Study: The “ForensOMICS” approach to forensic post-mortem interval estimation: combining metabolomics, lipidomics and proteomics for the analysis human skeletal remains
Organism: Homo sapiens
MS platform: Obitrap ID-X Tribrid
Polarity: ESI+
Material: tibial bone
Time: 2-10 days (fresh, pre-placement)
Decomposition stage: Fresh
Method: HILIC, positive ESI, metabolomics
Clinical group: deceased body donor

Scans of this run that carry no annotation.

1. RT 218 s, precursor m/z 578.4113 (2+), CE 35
mass	Rel. Int.
173.464	9999
133.085	7963
177.111	4211
173.455	3493
221.137	2328
622.538	1560
573.836	1400
1003.228	1367
275.221	1316
176.209	1181
201.969	1144
162.198	1041
228.058	1031
164.992	988
125.024	875
131.375	829
111.384	732

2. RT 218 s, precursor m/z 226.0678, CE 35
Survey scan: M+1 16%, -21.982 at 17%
mass	Rel. Int.
226.068	9999
53.008	2937
165.141	2695
98.993	2507
134.925	2466
166.207	2452
118.861	2311

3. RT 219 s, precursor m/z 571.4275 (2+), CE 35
mass	Rel. Int.
173.458	9999
133.085	7904
177.111	2688
963.240	1705
1043.432	1654
563.414	1615
1120.998	1384
178.116	1357
977.658	1310
714.265	1247
134.089	1245
783.072	1208
874.029	1208
262.727	1188
510.517	1166
520.724	1138
197.241	1044
188.031	1035
162.953	994
117.090	962
117.080	926
124.052	901
131.203	901
124.426	862
123.059	850
124.658	831
112.184	816
145.055	789

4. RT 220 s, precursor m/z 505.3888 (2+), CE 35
mass	Rel. Int.
133.085	9999
173.462	5058
177.111	4253
362.222	2456
221.138	2447
523.292	1860
822.805	1710
223.106	1601
309.189	1584
205.199	1501
497.374	1477
248.688	1466
488.818	1459
774.287	1444
455.851	1382
282.096	1272
154.610	1262
148.856	1257
102.067	1158
123.253	1053
117.090	1034
141.164	1016
130.997	991
104.545	782
104.045	768

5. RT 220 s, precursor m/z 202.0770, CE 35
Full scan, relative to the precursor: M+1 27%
mass	Rel. Int.
202.077	9999
173.459	2907
139.096	365
135.058	335
53.301	313
153.569	305
71.388	296
77.723	290
62.622	280

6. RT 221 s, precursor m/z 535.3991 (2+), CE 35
mass	Rel. Int.
173.463	9999
133.085	6703
177.111	3737
527.388	2654
406.748	2448
201.134	2413
645.390	2334
200.436	2185
641.073	2171
238.156	2099
320.843	2069
165.433	1987
252.861	1915
203.984	1882
134.088	1853
211.549	1853
165.475	1837
125.108	1781
118.512	1741
136.898	1714
115.421	1709
163.548	1672
119.869	1626
127.277	1588
123.784	1431
121.580	1310
115.761	1258
112.965	1235

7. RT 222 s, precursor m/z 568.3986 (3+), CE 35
mass	Rel. Int.
173.464	9999
551.448	5961
173.454	3703
177.111	3042
1616.607	2008
1474.077	1775
333.704	1636
257.781	1556
409.681	1514
430.515	1435
249.404	1416
299.393	1368
499.413	1356
413.808	1333
327.294	1222
149.812	1177
209.425	1169
179.308	1110
141.650	1096
173.509	1084

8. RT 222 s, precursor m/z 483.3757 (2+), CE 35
mass	Rel. Int.
173.464	9999
133.085	4902
503.307	3398
284.176	2951
283.174	2942
177.112	2876
354.167	2282
341.043	2189
216.198	2035
294.035	2035
196.805	1941
205.551	1859
154.828	1858
345.399	1830
174.119	1810
199.554	1781
125.576	1708
177.474	1681
197.942	1670
122.237	1643
142.112	1531
127.835	1435
134.342	1351
134.501	1351

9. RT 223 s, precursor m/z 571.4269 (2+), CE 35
mass	Rel. Int.
133.085	9999
177.111	6689
173.465	6318
173.456	5844
648.506	3982
707.573	3872
339.148	3840
529.438	3584
209.898	3520
679.334	3513
156.463	2883
153.760	2651
167.181	2619
161.604	2566
145.701	2553
140.732	2519
135.101	2380
122.897	2351
144.319	2220
128.512	2210

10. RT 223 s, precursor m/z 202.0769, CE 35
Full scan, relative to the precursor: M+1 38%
mass	Rel. Int.
202.077	9999
113.991	341
142.086	321
57.946	300

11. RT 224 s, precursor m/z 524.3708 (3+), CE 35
mass	Rel. Int.
184.073	9999
507.424	7153
173.459	4958
524.370	3120
133.085	3039
177.111	1921
718.203	1434
834.731	1387
204.286	1356
927.295	1346
894.098	1343
934.860	1333
408.337	1328
243.994	1300
263.273	1300
322.355	1293
239.370	1284
839.714	1267
424.329	1168
188.649	1153
269.546	1135
150.533	1108
185.755	1031
175.595	991
132.910	963
160.798	954

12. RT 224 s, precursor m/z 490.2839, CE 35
mass	Rel. Int.
133.086	9999
89.059	9696
487.157	8085
232.206	6816
172.180	6572
290.095	6498
460.881	6298
245.774	6293
463.024	5893
289.185	5810
216.886	5766
78.948	5478
138.164	5419

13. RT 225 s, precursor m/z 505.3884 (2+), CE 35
mass	Rel. Int.
133.085	9999
173.464	8549
221.138	5292
362.221	5019
177.111	3664
173.455	3244
199.124	2356
992.733	1814
947.081	1620
635.384	1606
591.356	1579
453.339	1550
484.879	1487
747.365	1450
695.224	1338
609.386	1324
148.325	1269
225.883	1216
134.089	1116
152.754	1009
110.159	984
152.740	983
126.876	973
110.194	925
116.649	893
135.714	866
115.502	824
104.437	818

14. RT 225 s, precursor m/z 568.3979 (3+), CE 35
mass	Rel. Int.
551.450	9999
173.461	7197
177.111	7177
611.031	3852
1220.405	3850
475.385	3740
214.536	3674
327.202	3549
181.244	3535
417.096	3430
156.115	3022
142.227	2820

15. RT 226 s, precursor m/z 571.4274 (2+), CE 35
mass	Rel. Int.
173.463	9999
133.085	5898
177.111	2788
221.138	1244
199.125	1053
563.916	1010
221.639	972
563.413	831
890.127	820
244.657	794
432.947	727
270.589	709
239.036	706
199.624	670
545.261	666
117.091	639
141.058	619
202.858	617
246.845	614
169.766	563
132.665	559
134.089	558
132.177	549
176.169	536
128.405	518
133.163	496
111.116	487
131.319	485

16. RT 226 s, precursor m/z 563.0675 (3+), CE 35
mass	Rel. Int.
547.330	9999
177.112	5507
173.463	3464
589.864	2220
1380.763	2146
1456.347	2129
832.527	2102
965.517	1847
1550.918	1835
600.306	1817
155.099	1698
173.456	1543
206.943	1535
217.436	1494
198.393	1415
140.811	1345

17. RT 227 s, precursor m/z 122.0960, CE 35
mass	Rel. Int.
105.069	9999
79.054	1627
103.054	1332
95.049	1321
122.096	1220
82.052	604
105.044	343
93.057	307
81.044	306
94.065	296
77.038	284
119.896	275
63.896	259
62.009	236
85.024	223

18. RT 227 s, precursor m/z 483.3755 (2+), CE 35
mass	Rel. Int.
173.458	9999
133.085	4973
173.467	3484
177.111	2563
283.175	2060
285.181	1930
486.751	1788
462.092	1732
296.867	1682
246.504	1560
244.036	1539
237.326	1468
198.284	1466
225.375	1448
132.058	1308
169.316	1254
152.155	1216
123.117	1161
122.278	1070
107.904	1003
105.966	918
108.038	914
99.156	883
99.460	811

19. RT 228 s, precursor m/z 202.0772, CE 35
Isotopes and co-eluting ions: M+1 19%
mass	Rel. Int.
202.077	9999
52.970	332
133.903	321
185.120	308
159.826	308
150.002	301

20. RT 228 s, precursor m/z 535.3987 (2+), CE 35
mass	Rel. Int.
133.085	9999
147.363	5493
173.460	5170
221.138	3222
489.803	3100
147.354	2995
147.372	2964
177.111	2851
471.794	2646
309.119	2629
642.876	2561
233.185	2539
719.292	2492
488.628	2429
147.345	2383
333.934	2381
311.693	2281
414.161	2278
376.114	2257
352.061	2237
427.728	2235
158.414	2228
318.788	2163
290.840	2145
161.996	2109
277.721	2099
243.130	1991
147.382	1921

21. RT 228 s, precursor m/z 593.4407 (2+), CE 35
mass	Rel. Int.
133.085	9999
147.351	6181
173.462	4467
177.111	4301
147.361	4272
529.316	3352
904.927	3174
147.371	3159
462.046	2990
244.001	2954
147.341	2705
192.016	2649
238.534	2486
286.524	2428
207.637	2319
192.563	2293
114.968	2292
254.408	2153
184.359	2088
128.953	2069
139.352	1916
109.822	1850
147.331	1725
112.104	1654
112.364	1593
109.936	1514

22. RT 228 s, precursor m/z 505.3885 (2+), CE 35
mass	Rel. Int.
173.460	9999
133.085	5644
177.111	2512
199.124	1894
362.221	1810
221.138	1765
559.161	1011
614.090	995
243.652	972
334.327	906
245.679	898
131.069	893
143.460	837
367.680	827
468.893	813
423.964	807
368.291	760
150.480	731
179.207	724
171.137	709
172.332	706
143.670	674
146.012	666
135.657	627
141.322	619
111.644	610
110.101	481

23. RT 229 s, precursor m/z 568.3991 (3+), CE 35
mass	Rel. Int.
173.459	9999
177.111	4902
551.450	4199
763.473	1894
639.387	1821
300.330	1722
774.318	1677
155.098	1669
430.918	1656
274.426	1638
217.700	1586
328.942	1560
192.691	1462
256.058	1413
164.833	1388
161.622	1365
156.110	1318
144.622	1295
160.150	1291
170.067	1207

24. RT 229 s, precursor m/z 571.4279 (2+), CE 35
mass	Rel. Int.
133.085	9999
173.456	8041
177.111	4890
173.467	4814
221.137	3022
428.761	2156
703.819	1852
565.891	1798
291.596	1692
645.631	1681
117.091	1650
861.662	1545
347.493	1540
666.713	1539
199.125	1504
331.108	1462
243.982	1440
805.895	1428
134.089	1400
178.114	1337
164.700	1296
181.669	1289
124.288	1286
130.685	1239
131.070	1235
148.670	1215
136.560	1120
121.078	971

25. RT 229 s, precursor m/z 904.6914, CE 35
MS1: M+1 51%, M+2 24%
mass	Rel. Int.
133.085	9999
888.666	6928
191.215	6298
147.167	6035
639.237	5922
147.992	5400
168.200	5195
122.862	4497
125.839	4487
116.082	3667
99.927	3088
95.902	3047

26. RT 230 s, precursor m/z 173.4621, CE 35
mass	Rel. Int.
173.461	9999
62.639	3549
158.620	3247
75.645	3208
88.045	3008
137.222	2998
160.776	2983

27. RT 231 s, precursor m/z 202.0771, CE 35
mass	Rel. Int.
202.077	9999
130.168	328
86.111	326
160.060	288
96.048	284
56.919	275

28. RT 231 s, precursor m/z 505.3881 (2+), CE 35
mass	Rel. Int.
133.085	9999
136.075	5097
362.222	4785
177.111	4502
221.137	3693
173.463	3364
223.107	3086
195.112	2954
457.208	1990
362.722	1958
225.122	1612
199.125	1555
251.663	1538
371.230	1428
897.667	1395
391.683	1291
466.365	1282
255.018	1262
591.360	1238
488.359	1214
637.427	1202
471.282	1185
158.169	1173
237.762	1166
497.699	1147
258.868	1117
191.387	1113
166.657	1056

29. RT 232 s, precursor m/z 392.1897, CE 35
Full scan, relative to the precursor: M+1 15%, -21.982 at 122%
mass	Rel. Int.
392.190	9999
388.852	421
97.852	413
89.059	378
268.127	353
384.046	343
146.820	324

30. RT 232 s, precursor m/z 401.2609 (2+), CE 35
mass	Rel. Int.
147.361	9999
173.462	9877
89.059	8300
147.370	7543
133.085	7206
147.351	5825
731.819	5014
375.155	4936
758.209	4936
483.222	4934
519.985	4926
763.831	4868
311.191	4834
147.342	4770
177.683	4453
171.791	3964
172.752	3686
141.327	3581
109.419	3347
141.506	3247
115.655	3227
119.992	3171
94.752	3042
106.291	3039
100.120	2624
94.371	2607
101.400	2355
